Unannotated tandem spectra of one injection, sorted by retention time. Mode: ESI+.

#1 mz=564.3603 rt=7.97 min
151.070 29
161.059 35
179.069 100
181.044 27
181.085 26
197.081 28
198.096 25
212.114 27
239.089 28
276.116 27
369.204 28
389.250 37
391.218 32
392.216 34
429.289 28
451.253 29
452.233 26
501.384 26
503.333 32
561.382 43
562.395 28
564.368 61

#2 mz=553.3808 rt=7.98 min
121.086 14
182.079 11
190.125 12
211.046 15
216.107 18
254.139 15
272.033 14
284.268 13
298.350 12
309.285 14
327.303 11
332.179 15
385.176 14
406.310 15
444.283 14
494.686 14
533.272 13
550.450 12
550.624 54
551.353 31
551.639 32
553.386 100

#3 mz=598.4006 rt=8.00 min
102.089 3
132.986 4
144.085 3
219.173 4
225.114 5
226.110 4
250.141 4
253.042 4
265.138 4
283.272 4
310.873 4
329.200 4
343.136 3
365.232 9
409.192 4
499.893 4
515.313 3
537.403 4
562.385 7
569.339 4
596.393 4
598.400 100

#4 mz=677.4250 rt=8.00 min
219.244 32
221.771 39
252.881 31
253.115 43
259.982 31
279.096 44
280.089 31
332.313 39
366.192 30
393.161 36
394.156 36
415.265 30
436.178 37
468.073 30
505.220 36
506.278 40
582.954 35
598.395 39
613.685 30
618.379 49
674.450 43
677.432 100

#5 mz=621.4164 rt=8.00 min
134.159 49
169.137 58
170.938 49
200.101 57
216.143 64
240.962 69
242.964 70
245.018 55
252.985 55
261.106 48
305.172 60
409.128 57
409.161 100
513.259 62
538.402 49
577.317 54
579.339 70
579.372 48
608.303 52
618.398 49
619.446 94
619.552 49

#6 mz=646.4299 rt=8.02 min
111.119 24
120.894 23
149.061 24
161.096 34
174.136 25
190.141 24
213.073 38
216.134 42
234.154 41
280.157 42
302.141 28
474.273 41
534.289 26
535.323 28
568.419 25
586.418 44
587.444 30
589.445 44
590.403 31
632.599 22
643.428 42
646.432 100

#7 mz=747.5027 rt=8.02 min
159.086 15
161.057 11
187.077 15
205.086 30
223.095 16
233.085 16
251.089 66
269.100 21
312.143 13
396.272 13
463.220 25
514.313 11
576.367 17
576.417 16
635.359 16
635.395 14
648.071 12
658.060 12
687.476 16
743.523 13
745.528 13
747.505 100

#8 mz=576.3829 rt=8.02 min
123.095 7
144.081 7
194.091 7
220.944 7
240.958 6
242.969 7
244.038 6
330.256 8
332.680 6
395.963 7
407.142 6
453.371 6
477.331 6
501.189 8
535.234 7
573.436 9
573.536 6
574.351 6
574.404 8
574.440 8
574.525 8
576.384 100

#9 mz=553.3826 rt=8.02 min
112.842 12
119.953 11
129.999 11
133.080 11
155.072 11
163.119 9
179.130 11
190.124 18
236.131 16
237.138 11
255.238 10
278.144 12
279.161 10
377.254 11
391.282 11
472.343 10
550.628 24
550.728 12
551.353 15
551.391 22
551.627 23
553.387 100

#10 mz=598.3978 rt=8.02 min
137.054 10
202.856 9
228.962 8
251.058 8
284.926 8
299.159 8
312.299 8
312.324 8
318.076 9
329.239 8
361.110 9
377.204 9
468.393 8
545.359 8
553.411 9
581.399 8
594.865 8
596.312 8
596.397 12
596.435 9
596.611 9
598.396 100

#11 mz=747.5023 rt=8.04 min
161.062 16
161.100 12
183.069 11
187.077 24
205.084 39
206.111 10
251.091 48
252.100 18
269.097 20
318.186 11
350.288 9
372.192 9
463.227 16
574.360 9
575.369 17
576.364 13
581.307 10
636.374 15
666.533 12
686.473 12
744.543 26
747.501 100

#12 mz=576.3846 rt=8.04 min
122.097 21
129.987 9
135.004 14
158.954 10
168.933 10
174.041 11
201.251 12
253.150 9
329.092 9
373.152 10
407.266 10
409.425 8
500.752 8
522.185 9
535.235 13
542.847 8
557.327 9
573.295 9
573.429 21
573.507 9
574.448 12
576.385 100

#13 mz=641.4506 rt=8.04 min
134.039 18
182.088 15
202.119 14
211.825 16
214.122 14
228.183 15
230.123 14
234.080 15
236.155 20
252.144 16
271.176 16
283.264 43
284.268 15
293.885 18
311.289 17
365.199 15
418.292 14
469.312 21
477.320 100
478.313 16
606.890 15
641.448 17

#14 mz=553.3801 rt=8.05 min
109.106 10
134.852 13
184.889 10
189.025 10
190.125 15
236.122 11
263.075 11
267.125 13
272.037 10
299.342 12
331.168 11
371.171 11
376.180 13
391.283 26
392.287 22
399.280 12
474.345 11
485.347 11
519.292 10
532.891 11
550.629 22
553.383 100

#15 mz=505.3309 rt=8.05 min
106.946 18
140.147 17
170.016 16
172.116 17
184.895 15
185.883 14
201.104 14
229.143 13
236.979 11
277.102 15
294.209 11
298.702 9
377.049 16
389.309 16
391.153 12
463.349 12
465.318 10
466.521 24
486.847 10
503.271 14
503.355 16
505.332 100

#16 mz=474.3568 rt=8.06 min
116.054 40
125.060 18
134.999 22
135.048 17
140.989 14
143.141 17
153.055 22
168.893 15
171.064 22
172.116 100
173.114 11
174.111 12
221.954 12
248.211 11
250.107 11
291.125 15
362.229 67
363.238 41
366.199 17
417.293 12
472.329 19
474.357 66

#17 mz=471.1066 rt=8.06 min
116.053 15
118.139 13
136.106 47
137.096 13
145.121 13
150.098 12
168.098 15
172.116 100
173.123 12
174.105 12
184.896 13
211.124 13
213.095 12
243.940 19
249.091 17
250.109 19
305.140 23
325.886 16
362.232 49
469.253 13
469.284 19
469.384 17

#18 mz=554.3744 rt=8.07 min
123.114 11
133.089 9
163.119 9
185.113 11
231.087 9
263.068 10
265.124 10
271.160 13
314.165 10
331.163 14
385.399 9
391.282 35
392.283 16
393.282 10
443.283 12
511.384 9
522.375 11
541.692 10
551.338 11
552.372 16
552.407 21
554.372 100

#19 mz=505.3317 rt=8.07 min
115.051 17
139.067 24
168.932 18
171.037 23
171.060 23
205.123 25
216.918 22
273.117 22
287.960 23
323.021 17
329.214 21
334.249 27
357.303 17
372.164 17
372.805 14
427.336 18
442.154 27
465.025 15
503.168 14
503.344 39
503.471 15
505.333 100

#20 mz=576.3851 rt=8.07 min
110.112 17
120.092 14
122.100 29
133.073 14
149.100 15
211.097 17
218.186 15
242.944 13
285.040 14
331.058 14
405.231 12
408.117 19
409.155 16
465.235 16
471.429 13
475.370 12
495.288 13
516.614 15
559.385 15
574.418 24
574.879 14
576.385 100

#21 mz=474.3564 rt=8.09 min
116.055 45
153.057 20
172.115 65
173.042 19
173.120 30
174.112 19
184.888 22
232.096 20
249.068 70
250.070 49
250.099 21
273.114 20
279.076 21
305.131 70
306.136 25
361.191 80
362.160 20
362.193 53
362.232 67
363.235 26
471.117 20
474.352 100

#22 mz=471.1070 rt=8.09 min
116.053 52
118.055 15
123.021 18
123.046 16
128.142 17
172.115 91
173.035 19
174.113 32
175.155 18
182.119 15
207.129 17
248.094 15
248.224 17
249.064 100
263.135 17
269.031 15
284.280 17
305.131 45
359.352 15
361.192 59
362.198 20
413.264 18

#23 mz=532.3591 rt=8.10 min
123.118 16
133.090 14
143.009 14
174.022 16
188.871 17
222.945 14
230.116 13
240.962 12
278.226 14
305.122 23
361.201 21
385.051 13
415.816 16
427.179 13
494.517 17
495.299 100
529.329 14
529.346 13
529.375 20
529.413 13
530.392 13
532.359 80

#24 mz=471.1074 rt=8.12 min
110.991 20
111.903 21
115.994 21
116.052 100
116.068 23
125.065 19
129.980 21
142.069 19
172.114 84
174.111 19
174.130 27
194.976 21
218.075 21
241.080 26
249.068 53
278.861 23
301.798 26
305.171 21
360.218 23
361.190 33
362.195 22
399.399 19

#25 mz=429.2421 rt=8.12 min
135.006 27
158.967 29
167.083 37
169.010 33
189.049 14
226.945 20
279.156 29
283.128 29
283.258 44
283.858 32
304.160 36
311.298 100
314.183 19
321.988 15
381.179 38
385.157 32
387.923 17
391.247 9
391.285 52
422.740 12
427.151 20
427.328 26

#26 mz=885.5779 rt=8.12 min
158.967 41
216.924 29
269.956 33
293.103 27
306.898 25
325.078 32
353.801 30
387.261 28
391.294 27
413.272 62
414.241 36
414.268 50
440.975 28
459.885 26
471.092 27
474.116 43
475.118 31
492.404 28
495.297 100
496.335 47
802.492 28
822.555 28

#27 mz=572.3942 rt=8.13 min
121.072 9
147.118 13
157.101 11
174.130 12
175.115 19
202.123 50
220.130 18
221.127 9
230.118 18
248.129 82
249.132 10
266.139 45
288.124 11
317.175 14
400.248 46
401.252 19
460.270 62
460.500 11
461.268 10
512.371 43
513.377 23
572.393 100

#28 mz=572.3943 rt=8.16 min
159.115 5
174.129 5
175.112 11
202.123 24
203.123 8
204.140 4
220.134 15
230.117 9
248.128 41
249.135 6
266.139 23
267.146 5
288.121 15
317.174 6
348.140 10
400.248 26
401.254 6
460.266 46
461.271 11
512.371 30
513.372 9
572.391 100

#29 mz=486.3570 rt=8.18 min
111.116 6
123.101 5
159.047 5
164.175 5
182.990 7
197.057 5
226.106 5
234.085 5
235.064 5
244.095 9
256.039 6
261.246 6
262.103 18
263.099 5
269.733 5
271.144 6
368.330 5
374.229 69
375.229 18
421.178 5
483.137 6
486.356 100

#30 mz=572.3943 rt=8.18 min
147.115 19
157.099 11
174.122 15
175.109 23
202.123 40
203.124 10
220.134 13
221.109 10
248.095 12
248.127 60
266.141 35
289.126 12
317.170 17
330.139 10
399.247 11
400.248 31
401.253 10
460.270 38
461.288 20
512.370 40
513.364 17
572.391 100

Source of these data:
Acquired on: maXis
This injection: run type: standard; method: Bruker maXis qTOF, positive ESI, C18 reversed phase LC-MS/MS; material: natural product library compound MLS001047529
Dataset: NIH Natural Products Library
